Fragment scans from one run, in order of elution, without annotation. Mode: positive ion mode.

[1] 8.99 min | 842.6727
DOMINANT (>50%)	184.0739
MINOR (<15%)	185.0767 659.5952 660.5993 842.6635

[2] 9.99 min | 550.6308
DOMINANT (>50%)	550.6323
MINOR (<15%)	299.3156 493.9988

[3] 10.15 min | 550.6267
DOMINANT (>50%)	550.6286
MINOR (<15%)	296.2571 494.0080 548.0536

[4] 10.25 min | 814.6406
DOMINANT (>50%)	184.0733 673.6122
INTERMEDIATE (15-50%)	674.6166
MINOR (<15%)	137.1317 185.0789 263.2409 307.2630 675.6276 814.6387

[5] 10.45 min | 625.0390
DOMINANT (>50%)	622.0290
INTERMEDIATE (15-50%)	623.0314
MINOR (<15%)	477.9892 540.0064 558.0159

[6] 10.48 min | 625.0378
DOMINANT (>50%)	622.0292
INTERMEDIATE (15-50%)	623.0316
MINOR (<15%)	477.9890 540.0067 558.0167

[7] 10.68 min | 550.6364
DOMINANT (>50%)	494.0117 548.0486
INTERMEDIATE (15-50%)	298.3463

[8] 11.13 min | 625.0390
DOMINANT (>50%)	622.0291
INTERMEDIATE (15-50%)	623.0320
MINOR (<15%)	477.9890 540.0065 558.0162

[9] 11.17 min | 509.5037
DOMINANT (>50%)	254.2493 282.2790
INTERMEDIATE (15-50%)	226.2151 281.2925 299.3071
MINOR (<15%)	253.2642 255.2499 271.2742 282.2324 283.2833 310.3122 507.3349

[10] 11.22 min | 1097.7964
DOMINANT (>50%)	307.2636
INTERMEDIATE (15-50%)	263.2353 308.2648 1097.8079
MINOR (<15%)	89.0588 133.0862 135.1183 147.1169 149.1360 161.1371 163.1450 245.2264 246.2302 309.2743 439.3380 1007.6660 1008.6423 1043.7185 1044.0635 1044.3933 1052.6799 1094.4117

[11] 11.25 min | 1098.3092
DOMINANT (>50%)	307.2627
INTERMEDIATE (15-50%)	308.2680 1098.3127
MINOR (<15%)	89.0612 133.0882 151.1485 239.1488 245.2267 263.2372 264.2396 283.1759 289.2547 309.2712 327.2058 1007.6569 1008.6550 1051.6812

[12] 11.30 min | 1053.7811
DOMINANT (>50%)	307.2632
INTERMEDIATE (15-50%)	263.2357 308.2686 1053.7942
MINOR (<15%)	89.0574 93.0708 95.0859 123.1179 133.0851 149.1334 161.1348 177.1124 195.1258 221.1493 239.1500 245.2258 261.2218 264.2361 283.1750 284.1960 309.2776 541.3673 585.4019 613.4269 629.4271 821.6108 919.6016 964.6229 999.3561 1049.7263 1050.0682

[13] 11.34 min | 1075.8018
DOMINANT (>50%)	307.2628
INTERMEDIATE (15-50%)	263.2386 308.2671 1075.8004
MINOR (<15%)	81.0716 89.0623 121.1024 133.0882 151.1487 177.1133 193.1586 195.1236 239.1486 245.2215 246.2223 264.2454 281.2499 282.2505 283.1690 289.2504 309.2763 327.1960 335.2870 350.2374 351.2796 611.4213 635.4390 963.6327 964.6294 965.6185 1072.4049 1072.7410 1073.0659 1073.3971 1073.7371 1074.0828

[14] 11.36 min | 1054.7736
DOMINANT (>50%)	307.2627
INTERMEDIATE (15-50%)	263.2357 308.2638 1054.7643
MINOR (<15%)	89.0612 133.0860 135.1168 147.1198 151.0984 161.1309 177.1125 179.1792 195.1249 207.1779 239.1497 245.2256 264.2432 283.1791 309.2784 351.2943 541.3740 585.4018 777.5894 919.6154 920.6064 1001.0455 1052.7294

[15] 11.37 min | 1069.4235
DOMINANT (>50%)	307.2637
INTERMEDIATE (15-50%)	263.2378 308.2662 1069.4258
MINOR (<15%)	89.0608 109.0997 121.1008 133.0854 177.1127 179.1433 195.1222 245.2262 281.2477 283.1740 307.2154 309.2818 310.2800 328.2231 904.5543 963.6254 964.6334 1001.1464 1001.6388 1014.3431 1015.0369 1016.0576 1022.6418 1023.6419 1065.7262 1067.4027 1067.7390

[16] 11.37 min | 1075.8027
DOMINANT (>50%)	307.2634
INTERMEDIATE (15-50%)	308.2667 1075.7953
MINOR (<15%)	89.0606 123.1167 133.0878 165.0877 177.1080 195.1231 245.2281 246.2207 263.2386 281.2448 283.1761 309.2726 310.2811 635.4365 963.6295 1007.6482 1023.7169 1073.0801 1073.4139 1073.7488 1074.0643

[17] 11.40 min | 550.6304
DOMINANT (>50%)	550.6281

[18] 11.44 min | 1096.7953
DOMINANT (>50%)	307.2631
INTERMEDIATE (15-50%)	263.2361 308.2656
MINOR (<15%)	89.0593 109.1000 133.0864 135.1162 137.1328 151.0978 177.1123 207.1770 239.1451 245.2272 309.2748 919.5879 1007.6486 1008.6517 1094.0769

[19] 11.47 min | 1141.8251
DOMINANT (>50%)	307.2632
INTERMEDIATE (15-50%)	263.2379 308.2664
MINOR (<15%)	89.0607 133.0862 177.1092 239.1511 245.2269 283.1747 309.2722 351.2873 1084.7703 1141.8367

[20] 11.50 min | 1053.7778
DOMINANT (>50%)	307.2628
INTERMEDIATE (15-50%)	263.2366 308.2665 1053.7836
MINOR (<15%)	89.0608 133.0858 149.1331 161.1342 175.1458 177.1086 179.1451 195.1187 207.1771 239.1507 245.2274 283.1766 309.2775 541.3680 613.4163 629.4257 777.5920 919.6133 963.6281 1050.7415

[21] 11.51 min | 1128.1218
DOMINANT (>50%)	307.2633
INTERMEDIATE (15-50%)	263.2381 308.2663 1128.1249
MINOR (<15%)	89.0636 133.0828 147.1149 151.1102 151.1516 165.0885 177.1107 195.1229 240.1488 245.2259 264.2410 281.2466 283.1713 289.2520 309.2734 351.2902 743.4944 1098.8202

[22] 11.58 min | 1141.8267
DOMINANT (>50%)	307.2641
INTERMEDIATE (15-50%)	263.2378 308.2654 1141.8344
MINOR (<15%)	133.0845 135.1180 161.1279 165.1283 177.1148 195.1230 239.1489 245.2239 264.2365 281.2472 309.2773 328.2243 350.2488 1014.1547 1051.6633 1084.1031 1084.4349

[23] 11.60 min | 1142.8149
DOMINANT (>50%)	307.2634
INTERMEDIATE (15-50%)	263.2368 308.2681 1142.8088
MINOR (<15%)	121.1006 133.0846 179.1443 195.1218 207.1734 239.1473 245.2280 264.2399 283.1766 307.2019 309.2768 1051.6661

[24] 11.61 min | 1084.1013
DOMINANT (>50%)	307.2636
INTERMEDIATE (15-50%)	308.2684 1084.0983
MINOR (<15%)	89.0569 123.1163 133.0876 151.1099 177.1090 195.1200 239.1502 245.2275 263.2378 264.2421 283.1794 289.2536 309.2767 311.2948 351.2885 909.6593 1029.3666 1030.0546 1080.4005 1080.7562 1082.0834

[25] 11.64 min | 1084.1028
DOMINANT (>50%)	307.2637
INTERMEDIATE (15-50%)	133.0856 263.2382 308.2648 1084.1001
MINOR (<15%)	89.0605 95.0847 97.1024 121.1008 147.1153 151.0949 151.1510 161.1340 177.1127 195.1205 239.1474 245.2282 264.2387 281.2573 283.1735 309.2756 351.2910 821.6061 1029.3877 1029.6993 1081.7434 1082.4109

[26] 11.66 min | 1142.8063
DOMINANT (>50%)	307.2629
INTERMEDIATE (15-50%)	308.2672 1142.8085
MINOR (<15%)	89.0605 133.0850 195.1206 239.1482 245.2258 263.2372 264.2386 306.2088 309.2764 351.2846 1084.7715 1140.8629

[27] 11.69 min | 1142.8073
DOMINANT (>50%)	307.2621
INTERMEDIATE (15-50%)	263.2356 308.2691 1142.8193
MINOR (<15%)	89.0585 133.0838 163.1476 177.1078 195.1184 239.1486 245.2256 264.2388 309.2752 1140.8229

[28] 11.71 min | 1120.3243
DOMINANT (>50%)	307.2632
INTERMEDIATE (15-50%)	263.2366 308.2693 1120.3243
MINOR (<15%)	89.0583 109.1027 111.1167 133.0875 165.0936 195.1165 245.2256 264.2433 309.2795 1008.6552 1099.4386 1117.1090 1117.4186 1117.7712 1118.1101 1118.4417 1118.7639

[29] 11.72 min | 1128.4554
DOMINANT (>50%)	307.2631
INTERMEDIATE (15-50%)	308.2654 1128.4587
MINOR (<15%)	89.0595 133.0857 163.1431 177.1113 195.1224 239.1483 245.2276 246.2286 263.2375 309.2688 395.3172

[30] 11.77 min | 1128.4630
DOMINANT (>50%)	307.2630
INTERMEDIATE (15-50%)	263.2350 308.2676 1128.4624
MINOR (<15%)	123.1184 133.0854 163.1510 245.2255 264.2409 281.2472 283.2660 289.2476 309.2716 333.2797 969.6082 1069.7430 1088.6868 1098.3082 1124.7891

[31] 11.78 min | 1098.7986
DOMINANT (>50%)	307.2639 1098.8068
INTERMEDIATE (15-50%)	263.2371 308.2671
MINOR (<15%)	83.0864 95.0853 133.0854 137.0983 149.1304 163.1467 193.1584 195.1218 239.1482 245.2271 263.2109 264.2390 309.2740 1007.6387 1008.6537 1009.6584 1095.1088 1096.7457 1097.1218 1097.2927

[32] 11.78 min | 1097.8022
DOMINANT (>50%)	307.2637
INTERMEDIATE (15-50%)	308.2662 1097.8118
MINOR (<15%)	133.0853 161.1290 177.1100 245.2263 263.2368 264.2445 309.2759 327.2018 351.2937 1007.6485 1008.6472 1044.7290 1051.6742

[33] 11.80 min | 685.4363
DOMINANT (>50%)	685.4357
MINOR (<15%)	609.3908

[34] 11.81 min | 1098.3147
DOMINANT (>50%)	307.2627 1098.3112
INTERMEDIATE (15-50%)	263.2363 308.2666
MINOR (<15%)	133.0864 177.1131 195.1197 239.1459 245.2269 309.2747 311.3004 831.5565 1007.6569 1008.6589 1040.4080 1044.3866

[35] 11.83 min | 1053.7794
DOMINANT (>50%)	307.2635
INTERMEDIATE (15-50%)	263.2384 308.2701 1053.7841
MINOR (<15%)	95.0854 109.1026 133.0868 161.1293 177.1147 189.1649 195.1213 239.1500 245.2274 283.1753 309.2756 311.2938 327.1983 501.3779 541.3685 585.3964 601.4864 630.4333 919.5844 1049.7168 1050.0442 1050.3942 1050.7283 1051.0709

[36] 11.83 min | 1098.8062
DOMINANT (>50%)	307.2627
INTERMEDIATE (15-50%)	263.2376 308.2658 1098.8005
MINOR (<15%)	111.1170 133.0886 147.1166 239.1417 245.2241 309.2740 1007.6486 1008.6489

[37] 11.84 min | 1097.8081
DOMINANT (>50%)	307.2636
INTERMEDIATE (15-50%)	308.2673 1097.8121
MINOR (<15%)	89.0609 133.0866 137.1344 195.1239 245.2265 263.2377 264.2401 281.2455 289.2505 309.2763 328.2155 1007.6593 1008.6586 1040.0786 1094.0962 1095.0929

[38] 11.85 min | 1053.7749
DOMINANT (>50%)	307.2629
INTERMEDIATE (15-50%)	308.2647 1053.7886
MINOR (<15%)	109.1008 133.0850 167.1415 177.1104 179.1436 195.1227 207.1751 239.1512 245.2252 263.2347 264.2428 283.1761 284.1950 309.2787 541.3743 613.9235 629.4248 919.5977 920.5968 1049.7341 1050.0699 1050.3942

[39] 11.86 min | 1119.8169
DOMINANT (>50%)	307.2630
INTERMEDIATE (15-50%)	263.2385 308.2668 1119.8267
MINOR (<15%)	109.1023 133.0894 137.1314 151.0991 165.0913 177.1138 181.1619 195.1221 239.1500 245.2257 283.1767 309.2723 351.2908 657.4484 919.5940 1007.6619 1008.6425 1117.8353 1118.0935

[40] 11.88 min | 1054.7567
DOMINANT (>50%)	307.2628 1054.7534
INTERMEDIATE (15-50%)	263.2371 308.2666
MINOR (<15%)	81.0718 97.1021 133.0863 137.1331 147.1163 161.1344 175.1493 177.1104 239.1487 245.2257 246.2308 264.2430 281.2475 283.1775 309.2752 311.2914 327.2051 328.2124 351.2883 541.3661 585.3959 629.4176 673.4567 919.6024 963.6143 979.1369 1050.7373 1052.6943 1052.7498 1053.0695

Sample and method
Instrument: maXis
Method: no injection blank
Run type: blank
Dataset: GFOP - Food - Plate15 grain
Tags: Global FoodOmics, GFOP, food, grain, metabolome, microbiome
